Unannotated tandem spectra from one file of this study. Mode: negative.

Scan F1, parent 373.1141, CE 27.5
-----
59.0126 : 65
85.0283 : 98
109.9999 : 82
125.0234 : 76
137.9948 : 96
139.0027 : 64
153.0184 : 999
154.0264 : 93
167.0342 : 61
168.0420 : 479
169.0498 : 183
178.0266 : 34
193.0498 : 63
373.1150 : 35
-----

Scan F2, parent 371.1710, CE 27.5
-----
59.0125 : 999
71.0126 : 123
73.0280 : 37
85.0282 : 82
89.0232 : 82
101.0233 : 120
103.0388 : 33
119.0339 : 43
147.1169 : 41
163.1120 : 48
166.0263 : 54
167.0338 : 43
207.1017 : 150
371.1710 : 769
-----

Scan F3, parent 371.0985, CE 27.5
-----
59.0126 : 227
71.0126 : 225
72.9918 : 81
75.0075 : 242
85.0283 : 246
87.0078 : 84
99.0076 : 103
113.0234 : 323
121.0285 : 999
165.0550 : 85
193.0498 : 95
195.0505 : 100
249.0618 : 264
371.0981 : 500
-----

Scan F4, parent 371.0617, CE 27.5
-----
57.0330 : 95
59.0126 : 340
71.0124 : 200
84.0205 : 64
85.0283 : 999
87.0074 : 128
89.0233 : 99
129.0183 : 106
134.0363 : 129
147.0286 : 63
191.0190 : 284
209.0299 : 976
349.6602 : 43
-----

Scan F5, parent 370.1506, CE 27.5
-----
59.0125 : 870
70.0285 : 74
71.0125 : 630
72.9919 : 60
85.0282 : 140
89.0232 : 999
101.0232 : 360
113.0233 : 279
119.0339 : 396
143.0339 : 60
179.0554 : 88
190.0867 : 159
209.0296 : 63
370.1514 : 63
-----

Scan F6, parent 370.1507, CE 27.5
-----
59.0125 : 999
70.0286 : 99
71.0125 : 671
72.9920 : 74
85.0283 : 224
89.0232 : 992
101.0232 : 310
113.0233 : 296
119.0339 : 371
143.0341 : 58
167.0342 : 85
179.0547 : 96
190.0863 : 157
209.0294 : 107
-----

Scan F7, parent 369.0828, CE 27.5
-----
57.0332 : 173
59.0125 : 149
71.0127 : 161
83.0126 : 179
85.0282 : 999
101.0233 : 63
111.0076 : 345
119.0492 : 404
129.0184 : 342
145.0658 : 71
163.0392 : 434
189.0547 : 85
205.0352 : 230
223.0456 : 344
-----

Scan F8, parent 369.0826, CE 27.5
-----
57.0331 : 145
59.0125 : 173
71.0126 : 205
83.0127 : 152
85.0282 : 999
96.9589 : 121
101.0234 : 89
111.0078 : 297
119.0491 : 265
129.0185 : 233
163.0391 : 249
191.0193 : 262
205.0349 : 234
223.0454 : 586
-----

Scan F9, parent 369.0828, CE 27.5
-----
57.0333 : 187
59.0126 : 436
71.0126 : 585
83.0126 : 297
85.0283 : 999
111.0077 : 253
119.0493 : 768
129.0184 : 366
145.0287 : 285
146.0815 : 200
163.0392 : 651
173.0087 : 321
191.0192 : 419
223.0450 : 213
-----

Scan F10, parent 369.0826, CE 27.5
-----
57.0332 : 165
59.0125 : 307
71.0126 : 704
85.0283 : 999
89.0232 : 137
113.0233 : 553
119.0491 : 361
145.0288 : 139
163.0393 : 469
165.0548 : 173
191.0190 : 361
223.0451 : 249
225.1491 : 158
284.0319 : 116
-----

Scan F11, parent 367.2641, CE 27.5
-----
133.0648 : 92
149.0963 : 965
150.0999 : 39
205.1592 : 516
206.1631 : 42
295.1702 : 30
328.1678 : 26
367.2641 : 999
-----

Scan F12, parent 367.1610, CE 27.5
-----
59.0125 : 999
71.0124 : 54
85.0283 : 39
101.0232 : 71
113.0233 : 32
119.0494 : 33
161.0446 : 30
163.0389 : 34
265.1292 : 84
-----

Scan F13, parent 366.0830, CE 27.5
-----
116.0494 : 53
160.0395 : 999
161.0429 : 42
204.0296 : 45
366.0828 : 127
-----

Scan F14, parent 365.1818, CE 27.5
-----
59.0125 : 999
-----

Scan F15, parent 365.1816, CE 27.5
-----
59.0125 : 382
71.0125 : 161
71.0490 : 36
72.9918 : 27
83.0125 : 26
85.0282 : 51
89.0233 : 149
101.0233 : 133
113.0232 : 64
119.0337 : 77
155.1068 : 29
157.1226 : 150
203.1283 : 482
365.1815 : 999
-----

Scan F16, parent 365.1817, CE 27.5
-----
59.0125 : 999
177.0422 : 58
208.1333 : 29
209.0333 : 21
288.1250 : 75
306.1345 : 541
-----

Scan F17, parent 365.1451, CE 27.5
-----
59.0125 : 136
71.0125 : 138
72.9919 : 40
75.0075 : 150
85.0282 : 161
87.0076 : 62
89.0232 : 39
95.0126 : 37
99.0076 : 78
113.0233 : 188
115.0753 : 999
116.0786 : 32
249.0615 : 193
365.1449 : 508
-----

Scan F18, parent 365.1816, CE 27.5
-----
59.0125 : 399
71.0126 : 194
85.0282 : 61
89.0232 : 180
101.0232 : 132
101.0596 : 218
113.0233 : 88
119.0339 : 78
142.0653 : 100
157.1225 : 168
186.0557 : 44
203.1284 : 503
204.0657 : 39
365.1817 : 999
-----

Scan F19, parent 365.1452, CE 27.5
-----
59.0125 : 415
71.0125 : 198
72.9918 : 55
75.0075 : 165
85.0283 : 197
87.0075 : 68
89.0231 : 73
95.0125 : 55
99.0076 : 96
101.0231 : 61
113.0233 : 244
115.0754 : 999
249.0613 : 183
365.1461 : 487
-----

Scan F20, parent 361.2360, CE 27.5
-----
59.0125 : 213
279.2330 : 999
280.2356 : 101
361.2362 : 144
-----

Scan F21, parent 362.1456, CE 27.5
-----
59.0125 : 999
71.0125 : 76
96.9592 : 51
101.0233 : 64
109.0285 : 40
125.0234 : 76
140.0708 : 598
163.0385 : 51
257.0764 : 31
260.2678 : 38
285.1256 : 89
345.1445 : 55
-----

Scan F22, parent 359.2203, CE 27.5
-----
59.0125 : 263
277.2172 : 999
278.2208 : 90
359.2203 : 132
-----

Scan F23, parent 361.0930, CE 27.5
-----
59.0125 : 999
125.0234 : 69
137.0234 : 20
143.0702 : 27
165.1279 : 33
183.1384 : 172
213.1489 : 22
227.1285 : 139
283.0623 : 21
301.0719 : 149
-----

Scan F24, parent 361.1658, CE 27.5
-----
93.0333 : 39
109.0285 : 90
121.0285 : 333
122.0365 : 207
123.0446 : 38
137.0236 : 58
147.0443 : 127
154.0263 : 45
161.0600 : 52
165.0549 : 409
179.0707 : 144
315.1242 : 44
346.1423 : 138
361.1656 : 999
-----

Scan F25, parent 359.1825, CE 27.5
-----
59.0124 : 23
70.0286 : 64
71.0125 : 25
71.0239 : 25
72.0078 : 28
95.0241 : 62
111.0190 : 26
113.0346 : 345
114.0186 : 276
131.0453 : 999
132.0295 : 32
132.0489 : 20
-----

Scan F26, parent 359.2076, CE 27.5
-----
59.0125 : 141
81.0333 : 583
85.0282 : 83
87.0439 : 74
99.0440 : 999
171.1019 : 532
201.1127 : 259
211.1334 : 77
213.1134 : 94
241.1447 : 210
251.1293 : 86
253.1439 : 77
271.1558 : 140
359.2083 : 79
-----

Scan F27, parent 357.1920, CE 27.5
-----
57.0332 : 28
59.0125 : 999
71.0126 : 101
73.0282 : 29
85.0283 : 43
101.0233 : 40
113.0233 : 31
121.0284 : 20
151.0391 : 33
171.1014 : 27
209.1175 : 36
285.2077 : 58
315.1819 : 25
357.1913 : 20
-----

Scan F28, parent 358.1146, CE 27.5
-----
59.0126 : 77
71.0127 : 39
108.0808 : 999
109.0840 : 38
136.0157 : 243
137.0188 : 119
151.0393 : 251
152.0431 : 153
152.0708 : 734
166.0866 : 165
194.0815 : 94
196.0610 : 440
238.0720 : 64
241.1443 : 109
-----

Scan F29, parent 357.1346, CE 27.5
-----
93.0334 : 25
108.0207 : 21
121.0285 : 88
122.0367 : 28
136.0156 : 797
137.0241 : 33
151.0392 : 999
152.0426 : 36
160.0519 : 31
281.1874 : 24
313.1089 : 20
342.1109 : 48
357.1351 : 127
-----

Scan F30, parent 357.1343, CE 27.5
-----
59.0125 : 21
108.0206 : 20
108.0807 : 67
121.0284 : 95
122.0364 : 31
136.0156 : 848
137.0241 : 30
151.0391 : 999
152.0427 : 46
152.0708 : 54
196.0607 : 29
342.1107 : 55
357.1341 : 149
-----

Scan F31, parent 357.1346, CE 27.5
-----
93.0334 : 25
108.0207 : 21
121.0285 : 88
122.0367 : 28
136.0156 : 797
137.0241 : 33
151.0392 : 999
152.0426 : 36
160.0519 : 31
281.1874 : 24
313.1089 : 20
342.1109 : 48
357.1351 : 127
-----

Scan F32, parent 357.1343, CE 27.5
-----
93.0334 : 20
108.0807 : 21
121.0285 : 94
122.0365 : 33
136.0156 : 834
137.0223 : 32
151.0392 : 999
152.0426 : 42
342.1109 : 50
357.1344 : 132
-----

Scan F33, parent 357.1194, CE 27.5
-----
59.0125 : 367
71.0125 : 212
85.0282 : 69
89.0231 : 208
101.0232 : 124
113.0232 : 85
119.0338 : 52
130.0864 : 54
151.0389 : 104
162.0314 : 707
163.0363 : 50
177.0190 : 48
177.0549 : 999
195.0663 : 182
-----

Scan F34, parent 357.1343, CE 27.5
-----
59.0125 : 21
108.0206 : 20
108.0807 : 67
121.0284 : 95
122.0364 : 31
136.0156 : 848
137.0241 : 30
151.0391 : 999
152.0427 : 46
152.0708 : 54
196.0607 : 29
342.1107 : 55
357.1341 : 149
-----

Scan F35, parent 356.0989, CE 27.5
-----
59.0126 : 27
71.0125 : 20
106.0651 : 999
107.0687 : 31
108.0807 : 55
150.0552 : 490
164.0709 : 85
192.0662 : 57
194.0455 : 229
236.0562 : 29
296.0779 : 24
356.0987 : 38
-----

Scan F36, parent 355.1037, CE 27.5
-----
59.0125 : 97
71.0125 : 69
85.0283 : 66
89.0231 : 36
101.0234 : 25
132.0207 : 181
134.0365 : 106
151.0392 : 25
160.0158 : 808
175.0394 : 999
176.0432 : 59
193.0500 : 134
217.0502 : 45
235.0605 : 28
-----

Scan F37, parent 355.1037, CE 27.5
-----
59.0125 : 99
71.0126 : 53
89.0231 : 36
96.9590 : 36
132.0208 : 165
134.0363 : 94
160.0157 : 678
161.0187 : 25
175.0393 : 999
176.0423 : 54
193.0499 : 139
217.0501 : 44
235.0605 : 27
355.1045 : 38
-----

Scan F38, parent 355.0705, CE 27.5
-----
59.0126 : 128
71.0125 : 72
79.9561 : 203
85.0282 : 161
96.9589 : 999
132.0207 : 114
134.0364 : 69
141.9570 : 52
152.9854 : 111
160.0157 : 509
175.0393 : 720
193.0498 : 111
209.0292 : 57
217.0502 : 41
-----

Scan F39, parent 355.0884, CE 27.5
-----
59.0124 : 281
71.0126 : 519
72.9919 : 589
73.0282 : 436
85.0283 : 762
87.0074 : 159
95.0130 : 138
99.0076 : 172
101.0231 : 268
113.0234 : 999
129.0181 : 218
131.0339 : 272
175.0240 : 474
355.0886 : 140
-----

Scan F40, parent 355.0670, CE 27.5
-----
55.0174 : 27
57.0333 : 160
59.0125 : 77
71.0125 : 77
75.0077 : 32
83.0129 : 31
85.0282 : 999
111.0076 : 49
129.0186 : 78
147.0289 : 125
163.0384 : 33
191.0193 : 300
209.0298 : 457
267.0955 : 26
-----

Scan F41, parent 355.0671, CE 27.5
-----
57.0333 : 176
59.0125 : 105
71.0125 : 91
83.0126 : 40
85.0283 : 999
108.0444 : 122
111.0076 : 50
129.0180 : 68
134.0362 : 50
147.0290 : 91
150.0553 : 101
191.0190 : 298
193.0494 : 69
209.0298 : 562
-----

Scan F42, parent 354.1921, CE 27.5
-----
59.0125 : 40
70.0671 : 27
71.0126 : 21
85.0283 : 61
105.0181 : 57
114.0186 : 32
130.0863 : 999
131.0900 : 27
292.1915 : 46
310.2024 : 206
336.1809 : 40
354.1924 : 310
-----

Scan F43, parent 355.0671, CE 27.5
-----
55.0176 : 30
57.0333 : 155
59.0125 : 85
71.0126 : 47
75.0075 : 23
83.0128 : 27
85.0283 : 999
111.0075 : 27
119.0492 : 40
129.0182 : 68
147.0290 : 105
163.0391 : 24
191.0190 : 212
209.0299 : 187
-----

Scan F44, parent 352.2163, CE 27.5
-----
79.9561 : 107
95.9512 : 58
96.9589 : 999
152.0015 : 45
308.1902 : 34
352.2162 : 992
-----

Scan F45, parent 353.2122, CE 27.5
-----
163.1120 : 999
164.1154 : 53
177.0913 : 717
178.0947 : 43
353.2121 : 984
-----

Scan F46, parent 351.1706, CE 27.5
-----
59.0124 : 90
121.1013 : 70
171.1018 : 195
229.0477 : 31
275.2022 : 220
293.2134 : 154
351.1711 : 999
-----

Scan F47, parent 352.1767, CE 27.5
-----
58.0285 : 32
128.1071 : 94
130.0864 : 999
131.0900 : 25
154.0865 : 23
172.0973 : 36
290.1758 : 36
308.1868 : 142
334.1658 : 50
352.1765 : 292
-----

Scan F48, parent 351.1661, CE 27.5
-----
59.0125 : 999
70.9771 : 24
70.9807 : 23
-----

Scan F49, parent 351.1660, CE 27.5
-----
59.0125 : 999
71.0126 : 206
72.9919 : 30
73.0283 : 58
75.0076 : 44
83.0126 : 27
85.0283 : 105
89.0231 : 92
96.9589 : 43
99.0077 : 34
101.0235 : 117
113.0233 : 107
161.0449 : 45
194.9930 : 47
-----

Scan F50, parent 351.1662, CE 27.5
-----
59.0125 : 999
71.0125 : 35
89.0232 : 29
96.9588 : 28
101.0232 : 25
-----

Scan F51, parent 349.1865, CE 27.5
-----
59.0125 : 402
71.0126 : 213
72.9918 : 41
85.0284 : 61
89.0232 : 175
101.0233 : 142
113.0234 : 77
119.0339 : 59
141.1276 : 333
169.1227 : 63
187.1333 : 668
188.1359 : 29
269.0819 : 26
349.1867 : 999
-----

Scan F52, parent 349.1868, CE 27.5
-----
59.0125 : 999
71.0126 : 61
71.0709 : 26
89.0232 : 28
101.0234 : 21
-----

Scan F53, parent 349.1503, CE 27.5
-----
59.0125 : 999
71.0125 : 154
75.0076 : 37
85.0281 : 65
89.0233 : 85
101.0232 : 77
113.0234 : 60
119.0338 : 39
125.0232 : 54
136.0155 : 59
151.0391 : 39
245.1213 : 39
263.1322 : 55
305.1027 : 129
-----

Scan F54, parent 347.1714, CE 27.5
-----
59.0126 : 374
71.0126 : 261
72.9918 : 25
73.0282 : 49
83.0126 : 41
85.0284 : 93
89.0232 : 116
99.0077 : 24
101.0233 : 155
113.0233 : 79
119.0338 : 44
167.1069 : 55
185.1177 : 73
347.1712 : 999
-----

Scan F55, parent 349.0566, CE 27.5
-----
59.0125 : 93
71.0125 : 48
93.0334 : 27
95.0126 : 33
97.0283 : 118
121.0284 : 103
123.0077 : 121
137.0235 : 371
151.0027 : 111
165.0185 : 999
166.0219 : 36
197.0449 : 523
317.0298 : 44
349.0566 : 100
-----

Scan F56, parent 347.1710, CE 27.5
-----
59.0125 : 999
71.0125 : 134
73.0282 : 46
83.0128 : 20
85.0283 : 58
101.0233 : 69
113.0233 : 54
143.1070 : 33
161.0448 : 44
305.1615 : 31
-----

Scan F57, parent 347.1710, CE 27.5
-----
59.0125 : 999
71.0125 : 84
73.0282 : 29
85.0283 : 43
101.0233 : 47
113.0234 : 38
161.0448 : 33
305.1593 : 33
-----

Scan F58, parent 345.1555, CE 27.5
-----
57.0331 : 23
59.0125 : 69
75.0076 : 79
135.0289 : 366
165.1276 : 295
183.1383 : 999
184.1415 : 56
209.1174 : 24
227.1285 : 800
228.1317 : 50
303.2175 : 72
345.1559 : 120
-----

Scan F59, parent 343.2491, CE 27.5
-----
59.0124 : 26
121.1012 : 112
137.0962 : 23
139.1114 : 22
171.1018 : 741
172.1057 : 37
293.2123 : 15
328.0596 : 17
343.2489 : 999
-----

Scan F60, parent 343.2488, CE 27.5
-----
59.0124 : 25
69.0332 : 16
99.0803 : 77
121.1011 : 41
125.0962 : 25
127.1118 : 14
171.1018 : 290
172.1053 : 14
193.1228 : 127
211.1338 : 33
225.1491 : 181
243.1602 : 63
293.2128 : 32
343.2489 : 999
-----

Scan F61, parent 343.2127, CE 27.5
-----
84.0204 : 53
85.0283 : 29
87.0438 : 36
95.0490 : 81
171.1017 : 157
183.1382 : 30
209.1173 : 52
211.1333 : 188
229.1442 : 239
237.1493 : 125
241.1435 : 33
289.1800 : 31
325.2017 : 103
343.2124 : 999
-----

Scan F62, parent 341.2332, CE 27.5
-----
59.0126 : 51
69.0332 : 25
71.0126 : 34
84.0205 : 49
89.0233 : 35
97.0647 : 139
125.0965 : 19
171.1019 : 134
193.1229 : 178
211.1333 : 36
225.1492 : 264
243.1600 : 115
291.1963 : 18
341.2332 : 999
-----

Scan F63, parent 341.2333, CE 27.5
-----
59.0126 : 86
69.0334 : 32
71.0124 : 48
84.0205 : 31
89.0232 : 61
97.0648 : 135
125.0962 : 24
171.1019 : 89
193.1228 : 207
211.1340 : 56
223.1702 : 45
225.1492 : 297
243.1600 : 115
341.2332 : 999
-----

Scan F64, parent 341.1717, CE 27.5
-----
58.0285 : 430
59.0125 : 464
70.0285 : 440
71.0125 : 284
89.0232 : 366
96.0079 : 782
113.0345 : 304
114.0186 : 622
131.0452 : 470
182.1542 : 703
226.1444 : 751
279.1712 : 367
323.1606 : 307
341.1708 : 999
-----

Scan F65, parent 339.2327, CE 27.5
-----
163.1119 : 999
164.1153 : 48
339.2326 : 575
-----

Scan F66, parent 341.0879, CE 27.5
-----
59.0125 : 91
71.0125 : 72
89.0231 : 81
101.0232 : 46
113.0232 : 32
119.0337 : 34
134.0363 : 36
135.0441 : 999
136.0475 : 35
151.0027 : 25
179.0341 : 925
180.0374 : 38
341.0873 : 24
-----

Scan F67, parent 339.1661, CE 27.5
-----
59.0126 : 999
71.0127 : 43
83.0126 : 23
96.9589 : 25
101.0232 : 29
115.9197 : 20
116.9271 : 22
279.1454 : 29
-----

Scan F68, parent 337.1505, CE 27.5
-----
59.0125 : 999
70.8921 : 32
70.8953 : 35
79.9562 : 23
85.0281 : 99
96.9589 : 150
128.0343 : 63
129.0181 : 33
143.0450 : 53
145.0605 : 38
191.0183 : 40
191.0563 : 30
209.0232 : 23
272.0899 : 30
-----

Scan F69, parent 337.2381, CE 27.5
-----
59.0124 : 189
111.0805 : 409
134.0966 : 127
190.1234 : 301
197.1535 : 68
207.1381 : 65
225.1278 : 65
225.1492 : 999
226.1518 : 55
239.1654 : 103
266.2079 : 56
291.2331 : 87
319.2282 : 217
337.2366 : 329
-----

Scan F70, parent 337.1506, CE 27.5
-----
59.0125 : 999
-----

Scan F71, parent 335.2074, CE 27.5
-----
59.0125 : 743
71.0126 : 999
73.0282 : 250
83.0126 : 128
85.0283 : 420
89.0232 : 298
95.0127 : 80
99.0076 : 122
101.0232 : 742
113.0233 : 415
119.0340 : 112
159.0290 : 81
161.0447 : 313
335.2074 : 145
-----

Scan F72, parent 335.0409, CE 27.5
-----
59.0125 : 52
71.0124 : 31
71.0489 : 109
83.0125 : 22
95.0490 : 206
97.0283 : 327
115.0391 : 53
125.0233 : 62
139.0391 : 702
140.0423 : 26
165.0187 : 34
169.0135 : 149
183.0291 : 999
184.0325 : 41
-----

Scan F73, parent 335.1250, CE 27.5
-----
80.0494 : 79
94.0650 : 191
108.0444 : 244
120.0445 : 123
122.0237 : 80
124.0755 : 55
138.0550 : 113
148.0393 : 71
150.0552 : 81
166.0502 : 999
178.9976 : 96
194.0448 : 64
210.0403 : 930
335.1251 : 134
-----

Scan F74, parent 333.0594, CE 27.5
-----
78.9578 : 999
96.9684 : 199
152.9949 : 742
171.0056 : 89
241.0117 : 353
333.0592 : 690
-----

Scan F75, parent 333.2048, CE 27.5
-----
97.0284 : 55
99.0803 : 34
127.0755 : 255
165.1274 : 37
181.1227 : 67
183.1380 : 66
223.1311 : 161
233.1156 : 167
235.0948 : 37
262.1188 : 169
265.1054 : 41
267.1211 : 260
315.1948 : 66
333.2048 : 999
-----

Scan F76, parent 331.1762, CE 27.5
-----
59.0125 : 999
71.0125 : 46
85.0283 : 32
101.0232 : 35
113.0230 : 26
161.0445 : 23
-----

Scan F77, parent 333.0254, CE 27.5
-----
57.0332 : 69
63.0228 : 93
65.0020 : 111
83.0125 : 108
107.0128 : 88
109.0283 : 83
125.0235 : 265
135.0445 : 92
137.0233 : 95
151.0026 : 145
175.0388 : 74
215.0343 : 94
289.0356 : 999
290.0392 : 88
-----

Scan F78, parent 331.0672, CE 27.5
-----
57.0332 : 34
65.0019 : 24
70.0046 : 102
83.0126 : 91
107.0128 : 47
125.0235 : 416
151.0028 : 467
167.0340 : 35
168.0051 : 39
169.0134 : 331
175.0031 : 85
193.0135 : 75
211.0246 : 31
331.0671 : 999
-----

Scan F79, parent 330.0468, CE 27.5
-----
68.9969 : 221
99.0076 : 98
112.0029 : 142
124.0030 : 249
125.0234 : 239
126.0187 : 114
138.0186 : 120
140.0345 : 104
168.0292 : 182
169.0133 : 101
184.0242 : 129
186.0401 : 164
270.0255 : 343
330.0467 : 999
-----

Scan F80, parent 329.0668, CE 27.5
-----
107.0128 : 43
108.0208 : 38
124.0156 : 159
125.0238 : 47
151.0028 : 51
152.0108 : 61
164.0106 : 66
165.0186 : 69
177.0186 : 255
196.0005 : 38
285.0402 : 43
313.0354 : 81
314.0429 : 58
329.0667 : 999
-----

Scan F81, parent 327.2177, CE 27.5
-----
84.0204 : 224
113.0961 : 72
127.1117 : 108
129.0912 : 163
137.0963 : 311
155.1070 : 529
171.1019 : 999
185.1173 : 209
197.1178 : 219
201.1126 : 263
209.1181 : 178
213.1133 : 148
309.2067 : 95
327.2178 : 748
-----

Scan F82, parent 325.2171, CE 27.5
-----
149.0962 : 899
150.0995 : 30
163.1119 : 999
164.1156 : 52
183.0112 : 113
325.2171 : 857
-----

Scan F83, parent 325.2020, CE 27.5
-----
57.0332 : 95
59.0124 : 88
71.0490 : 131
83.0489 : 68
97.0284 : 76
109.0648 : 538
169.1227 : 107
181.1228 : 78
197.1178 : 897
211.1335 : 551
235.1331 : 93
237.1492 : 111
289.1797 : 70
325.2020 : 999
-----

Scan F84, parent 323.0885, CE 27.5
-----
59.0126 : 41
68.0128 : 31
70.0285 : 28
71.0125 : 24
71.0503 : 20
86.0235 : 34
89.0232 : 21
99.0076 : 55
114.0186 : 999
124.0031 : 66
174.0400 : 326
263.0673 : 82
323.0886 : 322
-----

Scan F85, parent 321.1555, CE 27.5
-----
55.0176 : 21
59.0126 : 999
71.0126 : 64
89.0233 : 45
96.9592 : 57
101.0232 : 33
113.0233 : 20
125.0234 : 22
173.1178 : 135
321.1560 : 44
-----

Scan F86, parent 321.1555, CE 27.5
-----
59.0125 : 511
71.0125 : 307
72.9918 : 28
83.0125 : 28
85.0281 : 70
89.0232 : 237
101.0233 : 184
113.0234 : 104
113.0961 : 369
119.0339 : 85
141.0910 : 64
155.1069 : 38
159.1018 : 874
321.1554 : 999
-----

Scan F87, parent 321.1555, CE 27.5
-----
59.0125 : 999
71.0126 : 70
89.0232 : 30
96.9588 : 64
99.0080 : 26
101.0234 : 36
113.0231 : 35
125.0235 : 43
138.0548 : 27
173.1173 : 82
178.1581 : 20
321.1578 : 22
-----

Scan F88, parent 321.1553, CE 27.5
-----
59.0125 : 999
71.0126 : 602
72.9919 : 80
83.0127 : 53
85.0282 : 93
89.0232 : 573
95.0126 : 50
96.9590 : 74
101.0233 : 448
113.0234 : 235
119.0339 : 227
141.0911 : 187
159.1019 : 67
321.1555 : 746
-----

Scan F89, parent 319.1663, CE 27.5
-----
58.0285 : 104
72.0077 : 54
91.0541 : 129
125.0234 : 42
129.1024 : 887
147.0443 : 298
153.1026 : 50
154.0864 : 130
164.0709 : 772
165.0739 : 47
171.1131 : 636
233.1655 : 429
275.1764 : 70
319.1660 : 999
-----

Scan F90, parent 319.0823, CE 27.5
-----
59.0125 : 52
71.0125 : 31
83.0489 : 54
93.0334 : 406
111.0441 : 106
117.0337 : 69
119.0492 : 999
120.0526 : 38
137.0235 : 278
145.0285 : 212
155.0340 : 201
163.0392 : 923
164.0428 : 38
319.0830 : 108
-----

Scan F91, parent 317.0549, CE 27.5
-----
71.0126 : 47
78.9847 : 25
79.9560 : 47
80.9640 : 410
94.9796 : 91
122.9747 : 26
125.0232 : 30
134.9747 : 27
138.9360 : 25
148.9905 : 45
152.9854 : 61
164.9855 : 106
225.0073 : 157
317.0547 : 999
-----

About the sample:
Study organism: Sesbania cannabina
MS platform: Q Exactive
Dataset: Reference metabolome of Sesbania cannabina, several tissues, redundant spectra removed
